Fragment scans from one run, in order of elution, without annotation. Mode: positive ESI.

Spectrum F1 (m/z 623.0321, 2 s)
289.942:10 331.953:12 351.957:9 353.957:5 373.962:6 393.969:26 395.968:6 413.976:19 415.974:16 455.989:22 457.984:7 475.995:25 477.989:43 478.994:5 540.006:100 541.010:16 558.015:38 623.033:85

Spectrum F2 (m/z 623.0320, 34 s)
289.947:8 291.939:5 329.953:5 331.953:13 351.960:11 373.967:5 393.971:25 413.979:16 415.970:16 455.987:20 457.980:7 475.993:25 477.988:43 478.989:5 540.006:100 541.009:11 558.019:31 623.030:83

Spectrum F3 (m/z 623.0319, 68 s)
269.935:5 289.941:7 291.939:5 331.953:13 351.960:11 353.955:5 393.971:26 413.976:16 415.975:15 455.987:20 457.982:8 475.992:25 477.990:42 478.987:6 540.005:100 541.009:12 558.018:31 623.032:90

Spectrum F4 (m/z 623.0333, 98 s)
269.938:6 289.943:8 329.957:5 331.953:15 333.950:6 351.960:9 393.970:22 413.976:16 415.970:15 455.988:23 457.988:8 475.993:20 477.988:40 478.992:5 540.007:100 541.010:14 558.018:34 623.031:96

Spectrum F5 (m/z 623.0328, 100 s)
269.937:6 287.947:5 289.943:7 331.955:13 333.950:5 351.959:10 353.953:6 393.970:24 413.977:17 415.971:16 455.988:21 457.985:7 475.994:25 477.990:41 540.007:100 541.008:13 558.016:34 623.033:96

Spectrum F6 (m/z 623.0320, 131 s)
269.937:5 287.949:5 289.941:7 329.959:5 331.955:14 351.962:10 393.968:21 413.977:16 415.975:16 455.986:20 457.976:5 475.993:22 477.990:41 478.987:6 540.007:100 541.008:13 558.018:32 623.032:86

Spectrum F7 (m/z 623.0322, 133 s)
269.937:5 289.944:8 331.956:13 351.962:10 353.958:4 393.969:20 413.977:13 415.971:13 455.990:21 457.981:6 475.993:25 477.989:38 478.990:5 540.006:100 541.010:11 558.019:35 559.019:5 623.031:90

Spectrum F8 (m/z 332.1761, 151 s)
105.014:6 113.036:6 189.095:9 192.969:8 219.040:6 219.067:6 220.062:31 221.071:8 229.061:6 233.079:6 247.086:10 248.097:7 259.085:6 261.103:20 262.112:6 312.163:8 330.155:6 332.175:100

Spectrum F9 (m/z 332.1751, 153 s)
107.052:4 166.066:5 176.036:4 193.067:4 205.042:4 216.089:5 219.053:13 220.066:10 233.083:4 244.113:4 247.093:6 248.103:4 261.094:33 262.101:6 286.166:4 312.135:4 330.128:10 332.176:100

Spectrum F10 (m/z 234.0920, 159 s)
98.092:6 124.084:5 126.015:9 136.058:7 142.024:5 151.075:4 163.063:12 171.087:9 172.092:7 181.093:51 191.939:5 197.765:5 203.057:6 206.985:6 209.104:4 228.058:7 231.057:100 232.056:15

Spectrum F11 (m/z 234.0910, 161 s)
167.086:30 172.077:23 172.093:33 181.064:30 194.945:33 201.086:32 206.032:27 231.056:100

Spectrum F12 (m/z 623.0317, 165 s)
287.947:5 289.943:7 329.960:5 331.955:14 351.961:9 353.958:7 393.969:28 413.977:18 415.974:14 455.986:22 457.986:6 475.993:21 477.990:47 478.987:5 540.006:100 541.009:13 558.017:36 623.032:93

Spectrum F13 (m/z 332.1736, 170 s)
199.088:12 215.065:11 217.082:12 219.091:35 220.069:20 245.107:38 255.103:16 261.095:33 263.081:58 271.078:15 273.116:16 289.071:11 289.099:29 296.142:41 314.141:60 316.147:55 317.141:14 332.178:100

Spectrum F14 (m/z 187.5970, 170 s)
112.058:24 128.039:21 134.063:21 135.047:32 136.056:26 140.046:24 153.955:46 154.049:32 154.074:33 155.062:23 158.027:22 163.067:100 166.961:27 172.102:27 175.053:24 176.061:22 181.950:22

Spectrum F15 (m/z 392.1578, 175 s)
116.071:9 198.997:6 204.934:7 231.100:7 234.055:8 256.065:6 270.182:19 289.097:19 290.059:7 299.129:8 318.138:8 327.153:6 334.151:9 348.173:16 374.152:27 375.161:6 390.186:8 392.159:100

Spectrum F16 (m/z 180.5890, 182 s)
113.957:11 131.976:16 132.030:10 136.056:34 136.076:14 139.088:9 140.950:9 148.054:20 152.073:9 153.135:13 154.067:15 155.066:14 161.027:22 163.066:100 164.070:25 167.087:9 174.061:26 175.066:26

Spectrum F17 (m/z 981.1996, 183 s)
316.181:24 317.184:7 360.170:100 361.173:18

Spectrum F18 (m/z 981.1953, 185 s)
316.180:25 317.184:6 360.170:100 361.172:22

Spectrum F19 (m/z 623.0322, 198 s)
287.947:5 289.945:9 331.955:11 351.960:11 353.954:5 393.971:24 395.967:6 413.974:17 415.971:15 455.989:19 457.982:8 475.994:22 477.990:40 478.988:5 540.007:100 541.010:14 558.018:34 623.032:95

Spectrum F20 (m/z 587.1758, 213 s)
126.021:5 151.075:6 159.096:8 219.144:5 287.076:6 411.055:5 411.139:100 412.096:7 412.152:26 413.137:8 455.984:5 475.994:5 532.157:5 557.916:6 558.007:11 566.220:7 568.194:6 587.171:16

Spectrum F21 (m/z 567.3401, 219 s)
111.051:5 148.001:7 202.128:5 227.095:6 264.087:5 287.138:5 379.188:5 399.159:8 409.224:8 423.111:5 500.592:5 532.202:10 549.321:6 565.288:10 567.341:100

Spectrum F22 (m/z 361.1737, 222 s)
137.054:5 146.104:6 157.092:9 163.069:5 199.155:7 204.065:23 231.077:6 231.100:11 232.098:8 245.107:80 246.109:30 257.106:10 286.098:8 316.129:9 316.182:100 317.192:13 342.152:6 361.179:10

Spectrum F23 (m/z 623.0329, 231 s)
289.943:9 290.928:5 329.963:6 331.952:12 351.959:12 353.955:6 393.970:26 413.974:17 415.973:16 455.988:22 457.987:8 475.994:26 477.989:40 478.991:5 540.005:100 541.011:14 558.016:39 623.031:94

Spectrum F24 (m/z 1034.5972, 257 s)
462.267:20 463.270:7 480.277:100 481.280:33 482.278:10 498.286:12 499.291:4 516.297:8

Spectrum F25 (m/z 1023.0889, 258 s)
462.265:42 463.267:13 464.282:100 465.284:40 466.282:15 480.278:69 481.279:23 482.292:47 483.292:16 498.288:31 499.290:11 500.296:24 504.273:8 516.299:8 520.266:32 521.271:10 522.281:37 523.291:14

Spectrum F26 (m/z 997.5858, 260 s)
464.281:100 465.285:27 466.283:6 482.292:42 483.295:11 500.302:15

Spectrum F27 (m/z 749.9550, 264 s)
464.281:100 465.284:30 466.283:9 482.292:12

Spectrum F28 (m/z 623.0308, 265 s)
289.943:7 291.938:5 329.959:5 331.953:13 351.958:9 353.954:5 393.969:21 413.977:15 415.972:12 455.985:22 457.981:6 475.993:24 477.989:38 478.991:5 540.005:100 541.007:12 558.015:32 623.032:94

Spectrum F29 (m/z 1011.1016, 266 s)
464.281:100 465.286:32 466.282:10 480.280:11 482.293:40 483.295:12 484.294:5 500.303:15 501.303:5 504.276:7 522.283:76 523.290:24 524.286:7 999.605:8 1000.598:4

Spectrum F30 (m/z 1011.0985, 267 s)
464.282:100 465.286:30 466.283:9 480.278:8 482.292:42 483.296:12 484.300:5 500.301:15 501.308:5 504.277:8 522.285:82 523.286:24 524.289:7 999.605:7 1000.610:6

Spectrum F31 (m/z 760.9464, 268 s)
464.281:100 465.283:32 466.284:9 482.292:14 483.292:4 486.264:21 487.264:6 504.272:23 505.280:8 522.286:59 523.287:19 524.283:5

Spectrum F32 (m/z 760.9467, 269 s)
464.282:100 465.284:30 466.284:8 482.291:17 486.264:24 487.265:8 504.274:25 505.282:9 522.285:54 523.285:18 524.281:6

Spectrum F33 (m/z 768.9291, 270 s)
208.067:4 339.268:5 464.282:100 465.283:27 466.283:8 482.293:8 502.231:6 504.275:5 522.283:12

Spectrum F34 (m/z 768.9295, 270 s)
339.268:7 464.281:100 465.284:29 466.288:9 482.291:5 486.262:5 502.231:8 504.274:5 522.290:10

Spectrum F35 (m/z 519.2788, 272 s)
126.022:10 148.003:55 175.149:12 201.163:20 208.062:12 215.178:13 288.119:6 314.142:6 321.257:9 339.267:22 464.281:100 465.286:30 466.279:11 486.262:91 487.262:7 502.229:51 503.230:18 504.274:24

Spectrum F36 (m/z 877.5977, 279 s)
339.265:4 464.282:100 465.285:33 466.277:8 482.293:10

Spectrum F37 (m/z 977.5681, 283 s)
201.162:4 335.235:6 339.268:6 353.246:12 426.300:8 460.256:13 464.280:100 465.286:22 466.300:6 478.171:8 478.261:82 479.267:23 480.264:11 480.334:4 482.288:7

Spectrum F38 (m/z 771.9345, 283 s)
201.165:9 339.269:9 464.282:100 465.286:47 466.285:12 482.266:7 486.260:18 487.277:7 502.232:11 504.271:26 505.276:7 506.280:4 522.284:62 523.295:26 524.289:5 544.269:7

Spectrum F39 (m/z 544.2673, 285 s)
148.000:3 187.150:3 189.167:3 242.019:3 251.184:3 296.165:2 411.197:3 502.225:4 508.237:5 518.170:3 518.202:6 520.258:5 526.254:12 527.249:4 538.255:5 542.210:3 542.246:8 544.264:100

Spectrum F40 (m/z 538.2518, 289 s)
132.069:2 148.004:5 163.146:2 163.996:3 173.117:2 244.057:2 267.157:2 339.261:2 500.220:2 502.223:12 503.249:7 504.249:2 519.219:3 520.115:2 520.233:19 521.231:7 522.241:3 538.248:100

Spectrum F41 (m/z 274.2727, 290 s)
102.074:2 104.072:2 106.088:7 107.088:2 133.101:2 176.148:2 177.125:2 190.941:2 195.133:2 212.238:4 230.244:5 241.997:2 253.193:2 256.192:2 256.260:18 257.268:8 267.001:2 274.275:100

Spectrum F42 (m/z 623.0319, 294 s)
287.950:6 289.940:6 290.929:6 331.954:15 333.951:7 351.959:10 393.968:25 395.969:6 413.978:19 415.971:18 455.986:24 457.984:7 475.992:28 477.990:45 540.005:100 541.006:15 558.016:40 623.031:98

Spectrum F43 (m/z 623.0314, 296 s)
125.992:5 289.942:8 291.940:6 329.952:5 331.952:13 351.957:10 393.973:25 413.977:16 415.973:16 455.988:22 457.988:8 475.995:24 477.987:38 478.983:6 540.006:100 541.011:12 558.016:33 623.033:98

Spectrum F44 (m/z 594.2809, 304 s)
148.003:7 149.135:3 189.164:3 199.990:5 215.180:3 383.324:4 518.195:5 538.239:3 554.244:3 555.232:3 558.279:18 559.163:3 559.281:7 560.278:3 560.303:3 576.270:22 577.266:5 594.276:100

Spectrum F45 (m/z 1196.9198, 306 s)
414.296:100 415.299:24 432.306:10

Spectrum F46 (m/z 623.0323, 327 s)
269.940:6 287.946:5 289.944:7 331.955:12 351.957:8 353.955:5 393.971:21 413.976:14 415.974:16 455.989:19 457.983:6 475.994:23 477.990:37 478.986:7 540.007:100 541.005:11 558.020:36 623.033:92

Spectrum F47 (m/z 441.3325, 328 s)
95.077:5 108.994:5 117.073:5 121.101:5 135.119:6 149.136:5 173.134:5 227.192:5 267.197:19 333.120:5 367.299:8 439.315:7 441.331:100

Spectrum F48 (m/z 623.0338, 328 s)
269.935:5 287.949:5 289.946:6 291.938:5 331.955:9 351.963:8 353.951:6 393.970:21 413.973:10 415.972:12 455.984:17 457.981:5 475.993:22 477.991:37 540.006:94 541.008:12 558.017:32 623.033:100

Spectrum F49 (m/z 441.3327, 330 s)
105.076:5 119.088:6 163.147:5 171.122:5 173.127:7 201.162:9 289.112:5 323.217:5 439.296:5 441.333:100

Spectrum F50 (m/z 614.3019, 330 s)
255.213:14 365.314:15 383.331:29 437.245:16 441.327:16 455.241:21 455.264:26 456.255:19 473.272:56 474.272:14 553.211:22 555.260:21 571.236:56 573.273:100 574.292:25 589.243:17 591.284:17 596.209:15

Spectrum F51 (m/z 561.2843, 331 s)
142.938:100 148.004:11 441.332:9 442.336:5 481.325:4 526.281:4 528.319:8 561.284:15

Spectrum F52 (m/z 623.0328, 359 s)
289.944:9 290.929:7 331.951:17 351.961:9 353.956:6 393.971:26 395.966:8 413.974:14 415.973:14 455.987:22 457.984:7 475.993:20 477.990:38 478.991:10 540.007:100 541.003:11 558.017:35 623.034:83

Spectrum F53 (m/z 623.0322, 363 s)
289.944:6 291.942:6 329.957:6 331.953:13 333.952:6 351.963:7 393.972:21 413.976:14 415.972:18 455.986:17 457.990:6 475.990:19 477.988:41 478.975:6 540.007:100 541.003:15 558.021:33 623.032:100

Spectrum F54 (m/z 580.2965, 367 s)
172.945:5 190.951:10 367.333:4 503.244:6 521.183:4 521.258:9 539.271:31 540.266:13 557.174:6 557.283:100 558.236:11 558.285:36 559.263:9 559.292:10 575.293:17 576.299:8

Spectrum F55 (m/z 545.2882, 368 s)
104.107:6 142.938:100 144.934:5 184.071:14 339.272:4 485.262:12 545.281:54

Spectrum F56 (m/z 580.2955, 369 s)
172.942:7 190.950:10 521.262:14 539.178:5 539.261:40 540.265:6 541.270:7 557.130:6 557.281:100 558.201:5 558.290:21 559.289:13 575.289:18 576.303:8 580.298:7

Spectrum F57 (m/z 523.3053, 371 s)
104.104:13 125.000:10 135.114:4 148.004:10 184.073:100 185.081:7 339.282:11 340.291:4 407.317:5 425.333:8 426.346:5 443.348:9 486.267:6

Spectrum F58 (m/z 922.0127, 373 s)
184.078:4 389.255:4 523.826:6 644.000:4 656.391:4 672.086:4 677.969:7 922.016:100

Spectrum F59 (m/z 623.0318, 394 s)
287.945:8 289.945:11 290.926:6 331.949:15 351.960:9 353.948:7 393.924:6 393.968:24 413.980:18 415.970:18 455.989:24 475.993:26 477.991:43 478.967:6 540.007:100 541.021:9 558.011:29 623.033:89

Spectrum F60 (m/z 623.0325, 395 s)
269.935:8 287.948:6 289.943:8 331.952:11 333.956:8 351.959:12 353.956:9 393.970:24 413.973:19 415.973:18 455.983:22 457.986:9 475.988:25 477.988:41 540.006:100 541.006:13 558.014:34 623.033:75

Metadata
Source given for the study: animalia
MS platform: maXis
Preparation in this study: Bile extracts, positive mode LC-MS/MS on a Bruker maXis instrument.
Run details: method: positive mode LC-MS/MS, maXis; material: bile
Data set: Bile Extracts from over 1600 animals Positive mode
